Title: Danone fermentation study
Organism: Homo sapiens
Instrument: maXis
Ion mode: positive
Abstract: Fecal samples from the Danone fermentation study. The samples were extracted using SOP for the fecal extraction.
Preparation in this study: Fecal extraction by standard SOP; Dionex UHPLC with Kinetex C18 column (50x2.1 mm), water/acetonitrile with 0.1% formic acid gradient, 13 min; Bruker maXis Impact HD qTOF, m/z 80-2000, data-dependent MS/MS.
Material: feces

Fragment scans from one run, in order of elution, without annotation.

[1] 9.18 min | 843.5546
81.0310	1
87.0449	3
200.9516	1
226.9519	2
244.1639	1
255.1607	1
258.1664	1
371.2414	1
417.2436	1
446.7137	1
476.2887	1
791.5249	1
792.0357	1
797.5524	1
814.5403	1
820.5534	7
821.0537	5
821.5624	3
822.0547	1
839.9207	1
840.5719	1
840.8907	3
840.9886	1
841.0764	8
841.2357	2
841.5835	14
841.9199	5
843.5562	100

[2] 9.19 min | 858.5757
99.0816	8
101.0960	8
117.0910	9
158.9646	6
175.1314	5
215.1449	7
216.9248	6
226.9475	10
273.1725	9
302.2052	5
448.2884	5
505.3251	8
563.3796	10
621.4180	12
680.4592	5
737.5086	5
777.5262	6
795.5356	10
806.5553	5
834.5714	6
835.5852	12
836.0750	11
836.5920	6
853.5957	5
855.6573	10
856.0975	8
856.5845	10
858.5795	100

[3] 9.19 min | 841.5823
81.0328	7
87.0434	33
158.9634	8
203.1226	7
216.9236	6
226.9494	23
287.1803	8
320.8652	6
352.8006	6
362.9266	10
430.8903	6
430.9177	8
763.4853	6
764.4913	6
764.5670	5
791.5349	7
792.0434	16
792.5394	12
793.0342	11
797.5577	12
820.5533	52
821.0508	55
821.5568	23
822.0516	17
837.5471	7
837.5832	8
839.9134	7
841.5814	100

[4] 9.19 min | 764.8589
81.0729	3
101.0697	3
157.1201	5
197.1221	3
226.9507	13
243.9447	4
252.8771	3
362.9274	8
390.2631	3
430.9127	5
464.8976	5
505.3360	3
525.3550	4
556.7664	5
564.6061	3
740.4144	4
740.5081	3
748.8269	3
759.6537	3
762.2135	7
762.2903	4
762.5148	18
762.8812	17
763.0013	10
763.2092	14
764.8614	100

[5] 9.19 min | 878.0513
226.9474	1
843.5570	3
844.0598	4
845.0582	2
873.4658	1
873.6024	35
874.1050	100
874.6074	73
875.1095	31
875.6075	8
876.1041	3

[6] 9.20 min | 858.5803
81.0307	5
175.1315	5
215.1466	9
226.9510	8
233.1777	4
243.1523	5
244.1664	7
273.1842	11
302.2059	13
331.2174	5
389.2724	6
456.8162	4
505.3321	4
621.4299	4
679.4678	8
690.7569	4
737.4995	5
778.0449	4
795.5451	4
835.5758	5
836.0723	8
836.5796	6
853.5817	4
855.5801	4
855.6557	6
856.1019	13
856.6134	12
858.5845	100

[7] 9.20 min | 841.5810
87.0436	44
226.9510	22
227.9610	9
341.1944	11
371.2499	7
566.8965	7
634.8772	11
691.1703	6
764.5327	6
769.0222	8
791.5289	8
792.0433	17
792.5406	9
797.5488	14
820.4573	8
820.5534	89
820.8935	7
821.0499	67
821.5540	31
822.0566	16
822.5660	10
837.5565	14
839.1000	7
839.5937	10
841.5820	100

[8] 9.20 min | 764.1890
117.0911	4
158.9634	10
184.8865	4
216.9245	4
224.0179	4
226.9525	21
233.1709	7
256.9641	4
325.2151	5
352.8096	4
353.8050	5
362.9294	8
363.9143	5
430.9092	6
438.2867	5
505.3536	4
733.4972	5
733.9986	6
760.5289	5
760.7119	4
761.3314	4
761.8579	7
762.1942	5
762.2478	4
762.5120	26
762.5763	6
762.6574	5
764.1929	100

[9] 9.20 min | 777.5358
117.0863	4
132.9869	5
157.1208	7
200.9544	12
216.9170	4
218.9259	4
226.9511	23
268.9628	6
302.1991	4
302.8263	5
320.8691	5
337.1093	5
368.9989	5
438.7966	5
442.2943	5
455.8647	6
465.4464	6
502.9380	4
512.1768	4
586.8781	5
592.8429	5
660.9607	5
699.4929	8
734.9883	5
756.4864	6
774.5507	6
775.0695	5
777.5334	100

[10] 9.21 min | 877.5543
226.9516	2
843.5551	5
844.0648	5
844.5672	3
845.0718	2
873.1016	2
873.4968	2
873.6035	84
873.8781	1
874.1063	100
874.6072	58
874.9381	1
875.1107	24
875.6129	8

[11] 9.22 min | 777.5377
115.0848	3
139.0816	3
200.9622	3
209.1143	3
216.9288	6
218.9232	4
226.9543	15
235.1576	3
351.2382	3
369.8964	3
404.9124	3
420.8866	3
650.6828	3
680.9548	3
720.9863	3
724.8171	3
729.4899	3
754.8332	3
773.6155	3
773.8618	3
774.1832	3
774.4890	4
774.9215	3
775.0634	5
775.2758	4
775.5676	5
775.8429	3
777.5386	100

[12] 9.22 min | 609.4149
81.0315	7
107.9639	5
186.0995	6
200.9570	11
226.9538	8
232.9080	6
233.8969	5
258.1092	6
267.1779	11
305.8892	8
336.9273	5
337.1019	16
365.0624	6
491.2435	6
581.5492	6
590.0640	31
590.3983	17
590.7559	6
591.0797	6
604.5934	7
606.3896	5
606.4289	5
607.4227	5
609.4113	100

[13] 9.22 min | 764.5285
101.0716	4
101.0918	3
115.0780	2
139.0745	3
158.9640	8
218.9230	3
226.9521	13
235.1626	3
284.8101	3
362.9258	4
371.2390	2
430.9161	4
438.2869	4
438.8081	3
469.3109	2
625.7929	3
697.8079	3
727.4681	3
727.9751	3
739.5125	3
761.8533	5
762.1911	6
762.5140	37
762.6177	3
762.8897	7
762.9384	3
763.0186	31
764.5267	100

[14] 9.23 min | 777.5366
87.0447	2
90.9668	2
132.9863	3
200.9494	3
211.0714	2
226.9523	8
230.9977	2
241.9721	2
252.8738	2
336.9241	2
342.7868	2
369.8889	2
377.2307	2
379.9122	3
430.9189	4
492.7792	2
540.8998	4
559.5020	2
601.3918	2
602.8218	2
670.4193	2
737.4931	3
764.3750	2
773.8789	4
774.5529	2
775.0526	4
775.5585	9
777.5406	100

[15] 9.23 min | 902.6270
158.9617	4
184.8868	3
218.9296	4
226.9494	16
337.1062	3
342.2146	3
348.2542	2
362.9371	2
387.2809	2
447.2983	3
564.3828	3
566.8862	2
587.5513	5
641.9172	2
737.5151	3
873.6115	17
874.1133	7
874.6055	5
880.9451	5
886.5716	2
898.9594	6
899.3102	2
899.6417	7
899.9489	6
900.1381	7
900.6367	8
900.9218	3
902.6279	100

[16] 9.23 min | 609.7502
81.0348	3
117.0923	3
132.9859	2
158.9580	2
200.9523	4
203.7759	2
226.9520	7
233.1759	4
244.1552	3
247.8235	3
263.8852	3
267.1787	2
320.8691	5
336.9214	3
353.0585	2
380.7487	2
467.8237	5
585.4615	4
590.0652	5
590.4169	4
602.9900	2
606.3902	2
606.4257	3
607.3920	3
607.4991	3
609.7499	100

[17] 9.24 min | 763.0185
115.0790	7
117.0903	9
216.9214	10
226.9554	26
235.1530	5
353.2294	4
362.9222	10
380.2391	7
430.9213	7
546.0531	6
556.7654	10
621.4261	6
679.4280	5
679.4680	5
713.8956	5
718.8392	5
727.4660	13
737.5042	5
739.4954	7
739.9996	7
740.5112	6
760.0426	7
760.5239	5
760.6086	7
763.0173	100

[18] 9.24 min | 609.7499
186.1235	2
200.9514	3
226.9549	4
273.1875	2
305.8643	2
331.2095	3
336.9338	3
337.1035	2
351.2241	3
404.9097	2
472.9080	2
581.8125	2
590.0546	2
590.4009	3
603.4222	2
607.7518	2
609.7479	100

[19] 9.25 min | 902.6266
158.9627	4
184.8911	3
226.9516	5
284.8199	1
352.8116	1
362.9278	3
430.9257	1
587.5472	4
634.8946	1
667.5898	2
815.0460	2
850.5801	1
853.6082	1
873.6126	4
874.1024	4
874.6066	2
879.0850	1
879.6093	1
880.2678	2
880.6195	2
880.9421	2
895.2336	1
899.6097	3
900.1058	2
900.1555	4
900.2441	2
900.6440	6
902.6242	100

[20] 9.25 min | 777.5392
81.0296	2
90.9744	3
226.9462	5
247.1135	2
255.0980	2
258.8405	2
272.9673	2
301.2134	2
336.9286	2
337.1110	2
352.2241	2
352.8985	3
369.7942	3
393.6573	2
407.7734	2
462.8588	2
473.8090	2
492.2837	2
643.7386	2
710.8795	2
712.9761	2
724.8062	2
748.5039	2
755.8868	3
757.5262	3
766.8552	2
775.5613	4
777.5389	100

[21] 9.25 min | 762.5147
99.0837	3
117.0925	3
157.1227	3
158.9606	4
177.1189	4
184.8870	3
226.9528	10
244.1671	3
264.1751	3
284.8193	3
286.8604	3
354.9023	4
430.9131	3
467.3039	4
487.3235	3
488.8785	4
496.3277	3
556.8546	3
691.4327	3
727.4674	6
739.5195	3
740.0117	7
758.5066	6
760.0283	10
760.5240	4
762.5137	100

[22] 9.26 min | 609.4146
81.0315	2
117.0896	2
186.1239	2
226.9358	1
247.8375	3
248.1656	1
252.8753	1
389.2523	1
404.9138	1
467.8116	1
589.4108	1
605.7431	1
607.4013	2
609.4139	100

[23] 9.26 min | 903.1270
226.9518	8
252.8782	1
337.1133	1
362.9256	2
364.9155	1
563.3724	1
566.8864	2
577.8825	1
587.5768	1
679.4315	1
737.4941	1
872.5672	1
873.5952	2
874.1080	3
874.6296	1
878.5967	1
880.2718	1
898.9509	1
899.2838	2
899.6176	2
899.7173	1
900.1499	4
900.6505	8
900.7891	1
901.0869	2
901.1450	3
901.6153	19
903.1266	100

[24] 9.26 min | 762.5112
81.0329	3
101.0691	7
157.1219	3
158.9622	5
206.1391	4
226.9514	10
228.9560	3
273.1915	4
306.2258	3
323.0299	2
354.8024	2
362.9256	4
467.3092	4
489.0174	2
505.3450	4
525.3802	3
563.3900	2
711.4965	3
727.4736	5
739.5168	5
739.9356	2
739.9902	2
740.5034	3
759.0060	3
759.6700	3
760.0306	5
760.5414	10
762.5132	100

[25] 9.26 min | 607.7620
158.9631	35
186.1234	50
244.1692	34
267.1745	84
371.2400	35
388.9585	39
561.3655	32
563.3853	29
585.9529	29
586.7984	28
604.4089	100
604.9155	30
605.3140	43
605.3887	39
605.4283	43

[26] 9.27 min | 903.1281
117.0919	2
158.9595	1
175.1342	1
226.9529	5
273.1907	1
430.9112	1
505.3340	1
563.3822	1
566.8891	2
587.5497	1
621.4154	1
679.4554	1
872.5524	1
873.0906	1
873.5992	2
874.6113	1
878.5869	1
880.2665	1
880.6072	1
880.9491	1
899.1558	2
900.1483	4
900.6530	6
901.0521	1
901.1550	4
901.5005	1
901.6213	15
903.1271	100

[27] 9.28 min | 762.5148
81.0334	4
90.9782	3
158.9615	6
175.1312	3
206.1426	5
215.1615	3
218.9234	3
226.9501	11
352.8010	4
362.9225	7
556.7614	3
682.0866	3
692.8658	4
705.4952	3
739.4958	3
740.0107	8
740.5167	5
758.0323	3
758.5320	5
759.4872	3
760.0244	8
760.5343	5
762.5121	100

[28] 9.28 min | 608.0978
90.9760	56
157.1051	62
175.1292	74
184.8911	74
186.1183	59
200.9570	56
215.1446	80
273.1768	83
337.1036	100
380.2443	60
389.2372	53
409.2882	52
439.2977	56
561.3674	52
564.4039	55
592.3570	56
604.4119	93
605.3771	56
606.4137	64

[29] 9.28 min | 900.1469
81.0300	13
216.9170	19
226.9507	100
331.2060	15
362.9245	16
445.2653	15
505.3307	16
563.3776	31
621.4045	18
679.4448	23
735.4949	17
737.5137	20
738.5040	14
793.5378	15
815.5497	14
840.9025	13
841.5807	14
880.6065	17
880.9611	18
881.2969	14
900.1519	77

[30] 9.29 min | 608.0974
81.0310	38
117.0917	48
175.1302	50
186.1221	45
197.1144	49
200.9505	100
247.8267	52
325.2094	34
337.1042	54
371.2358	39
380.2456	52
389.2463	47
447.2926	80
505.3227	44
561.3473	37
563.3792	46
590.4660	36
599.6094	39
602.4334	53
605.4103	52
606.3766	56

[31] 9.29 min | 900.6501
117.0883	16
175.1350	20
226.9510	40
362.9190	19
389.2536	22
430.9135	13
447.3080	13
563.3673	16
587.5504	13
679.4486	18
680.4509	14
737.5121	32
795.5380	20
814.5401	17
841.5782	29
872.5607	16
873.0681	30
880.6179	16
880.9473	21
894.6258	13
897.5944	22
900.6478	100

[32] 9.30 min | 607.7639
81.0318	31
200.9522	69
215.1440	100
226.8966	50
233.1740	56
247.8295	99
248.1657	34
273.1860	45
305.8729	34
313.1963	31
322.2088	34
380.7502	43
409.2735	36
447.2960	66
503.3130	37
505.3378	38
563.3716	44
602.4264	43
605.4236	37

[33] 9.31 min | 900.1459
117.0889	19
213.1115	21
226.9521	72
233.1751	14
389.2405	19
429.2899	19
447.3040	19
448.3026	18
487.3199	15
505.3298	35
563.3712	42
566.9097	15
587.5632	15
619.4016	19
677.4528	19
679.4607	17
680.4526	13
737.5002	37
793.5185	17
795.5424	17
841.5672	20
841.9594	17
853.5836	21
872.5706	17
880.9710	17
896.8018	14
900.1360	100

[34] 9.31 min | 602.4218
81.0296	35
90.9772	42
101.0981	16
117.0926	24
158.9619	22
186.1221	39
190.9247	14
216.9208	15
226.9500	100
227.9586	17
267.1750	22
284.7983	16
351.2368	24
362.9243	36
371.2406	22
389.2554	15
409.7715	19
438.2758	14
438.7932	17
447.3034	17
496.3235	28
497.3323	14
505.3399	30
517.8649	20
574.9088	15
599.3901	54
599.7351	91
600.0755	22

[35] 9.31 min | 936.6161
90.9760	4
132.9850	3
158.9648	10
184.8903	5
190.8991	3
226.9198	3
226.9509	20
268.8213	4
336.9275	3
362.9334	4
430.9156	4
505.3782	3
634.8912	7
758.0388	3
872.5870	3
873.0784	5
880.2677	4
901.6038	7
901.6906	3
902.1230	5
902.6298	100
903.1281	54
903.6227	42
904.1323	32
904.6439	4
933.7437	4
934.6979	6
936.6179	8

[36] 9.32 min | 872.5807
87.0423	2
130.1149	1
145.0890	1
200.9517	1
203.1306	2
226.9520	8
241.1105	1
362.9273	1
430.9104	1
472.9078	1
617.4138	1
634.8707	1
791.1058	1
820.5555	2
821.0598	1
821.5611	1
823.5463	1
826.5678	2
843.5618	1
849.5789	6
850.0750	6
850.5798	4
851.0750	1
851.5679	1
870.0374	1
870.1012	8
870.6059	8
872.5801	100

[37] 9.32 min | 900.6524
99.0775	17
101.0991	15
158.9665	22
216.9221	22
226.9536	51
244.1668	23
313.1946	14
331.2094	22
389.2453	15
430.9153	21
447.2964	21
505.3368	34
506.3311	31
545.3650	14
563.3735	27
564.3797	17
622.4240	20
679.4497	33
680.4706	23
737.5084	46
738.4997	15
795.5570	18
853.5773	19
872.5705	54
873.0891	30
880.2750	38
898.9599	18
900.6511	100

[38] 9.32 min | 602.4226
81.0325	38
117.0930	78
157.1109	34
158.9655	63
186.1214	31
197.1156	22
215.1490	26
226.9528	97
233.1717	22
247.8318	100
248.1632	23
294.9393	42
331.2266	23
351.2278	24
353.8044	26
362.9284	26
389.2675	29
408.2661	29
409.2705	46
438.7959	67
447.2988	25
482.2914	20
487.3261	35
505.3509	32
599.3976	84
599.6716	23
600.0786	42
600.3990	38

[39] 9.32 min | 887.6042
87.0446	6
90.9776	5
99.0764	4
115.0723	4
117.0906	14
158.9646	5
175.1297	8
186.1290	5
216.9250	6
226.9522	14
233.1753	5
302.2089	6
313.2027	4
331.2220	5
351.7386	5
362.9345	9
447.2950	7
448.3098	5
505.3405	6
563.3777	8
621.4276	8
679.4681	10
737.4955	6
864.0923	4
864.5661	6
885.1373	5
885.6308	11
887.6016	100

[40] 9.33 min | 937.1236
158.9603	9
226.9533	24
252.8773	3
289.1848	2
294.9391	2
335.0086	3
362.9337	5
389.2465	3
430.9156	7
634.8831	3
850.0935	3
873.5754	3
880.2958	2
881.2717	3
901.6013	5
902.1196	10
902.4874	3
902.6266	100
903.1318	81
903.3687	2
903.4435	2
903.6336	51
904.1299	17
904.6235	8
905.1421	8
932.6199	4
933.1342	3
933.6351	4

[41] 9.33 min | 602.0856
81.0305	29
90.9780	19
117.0914	39
158.9636	17
186.1238	32
215.1481	16
226.9500	89
233.1717	23
247.8297	39
248.1686	31
267.1833	17
286.8549	18
294.9361	20
302.2052	28
362.9287	40
380.2461	18
409.2657	17
430.9090	18
438.2929	21
447.2935	22
467.3123	21
496.3287	16
563.3738	14
599.0618	19
599.3988	100
599.7302	92
600.0614	33
600.3967	18

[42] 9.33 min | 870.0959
87.0446	28
145.0856	8
158.9639	16
184.8860	10
200.9483	9
203.1301	9
226.9521	46
258.1652	10
313.1989	10
362.9243	18
430.9181	9
530.8342	9
566.8935	10
589.3639	12
820.5567	26
821.0721	14
822.1103	8
826.5699	16
849.5721	100
850.0757	93
850.5759	34
851.0948	21
851.5826	11
866.0853	12
866.5937	13
867.6301	12
868.5590	10
870.0982	61

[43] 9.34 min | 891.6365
117.0894	16
157.1247	9
159.1353	6
186.1243	11
226.9460	15
233.1828	8
273.1870	8
293.2004	6
302.2033	6
302.7086	7
313.2015	8
389.2556	10
447.3015	7
505.3367	9
563.3660	11
621.4138	11
737.5114	11
864.6023	11
865.1180	7
865.6100	7
887.0892	7
887.4954	6
887.6014	61
888.1066	100
888.6003	69
889.1130	40
889.5937	15
889.6637	6

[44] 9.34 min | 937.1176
158.9656	3
200.9531	2
226.9528	14
227.9542	2
252.8761	3
362.9282	6
362.9583	3
430.9167	5
456.8325	3
566.8970	2
634.8732	4
634.9139	2
690.4849	2
873.0604	3
873.5822	3
881.2791	3
901.6135	11
902.1094	6
902.6254	100
902.9713	3
903.1276	99
903.6251	51
904.0731	3
904.1340	15
904.6273	3
905.1324	3
934.6721	3
937.1267	8

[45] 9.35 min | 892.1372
81.0321	10
117.0894	15
158.9591	8
175.1344	12
186.1232	10
215.1437	12
226.9498	24
233.1761	10
244.1637	21
302.2035	16
331.2284	10
387.2335	8
447.2979	13
505.3372	14
563.3708	18
621.4185	13
679.4677	10
737.4974	13
795.5394	9
853.5839	9
865.0790	12
865.1151	10
865.5988	9
887.5988	31
888.1018	100
888.6068	84
889.1152	39
889.6032	22

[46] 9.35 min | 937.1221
158.9647	4
175.1351	2
216.9248	3
226.9510	16
227.9562	2
243.9417	2
252.8721	2
362.9326	5
430.9130	4
508.8794	2
634.8785	4
661.4446	2
869.6534	3
872.5743	3
873.0763	3
881.2847	4
901.5989	6
902.1238	3
902.5184	5
902.6224	98
903.1263	100
903.2867	4
903.6282	49
904.1315	20
904.6321	12
905.1658	3
933.6742	3
937.1094	5

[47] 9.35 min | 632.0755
90.9763	24
158.9618	23
226.9522	68
287.1440	5
294.9420	5
326.8834	9
365.1325	5
410.7500	5
423.2791	5
430.9151	10
498.9079	5
508.8894	6
547.9952	5
560.9956	5
586.3898	5
606.6954	5
608.4467	5
608.5522	7
609.4144	100
609.7476	90
609.8723	5
610.0781	37
610.4178	27
628.7775	5
629.0009	6
629.1008	15
629.4323	5
630.0855	5

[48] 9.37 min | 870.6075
81.0299	12
87.0454	27
101.0962	11
158.9640	27
226.9520	43
262.1770	11
269.1414	10
287.1836	13
299.1650	11
313.2016	11
344.1617	11
362.9261	17
430.9163	17
566.8896	23
634.8708	21
820.5533	30
821.0526	37
821.5827	16
822.0692	22
826.5517	13
849.5734	100
850.0815	79
850.5850	74
851.0778	36
851.5829	12
864.1475	12
867.5854	32
870.6009	99

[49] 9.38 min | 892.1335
87.0432	11
99.0796	13
117.0906	28
175.1342	27
215.1464	21
216.9247	9
226.9493	13
233.1732	14
244.1629	17
255.1569	10
273.1878	19
302.2088	18
331.2234	10
389.2625	10
448.2941	9
505.3451	10
506.3514	11
563.3698	18
621.4119	12
679.4694	9
737.5012	9
795.5415	9
865.1012	12
887.6034	31
888.0997	100
888.6070	85
889.1096	38
889.6004	18

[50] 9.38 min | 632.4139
90.9777	10
136.0885	4
158.9642	27
216.9221	5
226.9524	50
227.9508	4
270.8903	4
284.8145	4
294.9388	5
326.8758	3
362.9276	9
430.9129	7
498.9062	4
505.3353	5
585.4359	4
591.3803	4
609.4149	75
609.7519	100
610.0799	46
610.4182	11
610.7612	4
611.0677	5
615.4290	4
623.9305	4
628.6961	5
628.7610	9
629.0919	17
629.4200	9

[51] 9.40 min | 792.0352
158.9642	7
184.8931	5
216.9239	12
218.9214	6
226.9517	18
235.1590	6
253.8458	5
320.8604	13
352.8963	5
371.2350	5
379.9158	8
420.9119	5
422.7964	5
429.2803	6
454.8837	6
515.8804	6
739.9984	6
743.2439	5
748.4855	5
755.8312	5
765.1950	8
765.5338	5
767.3433	6
769.0218	7
769.5251	5
789.0645	13
790.0563	11
792.0352	100
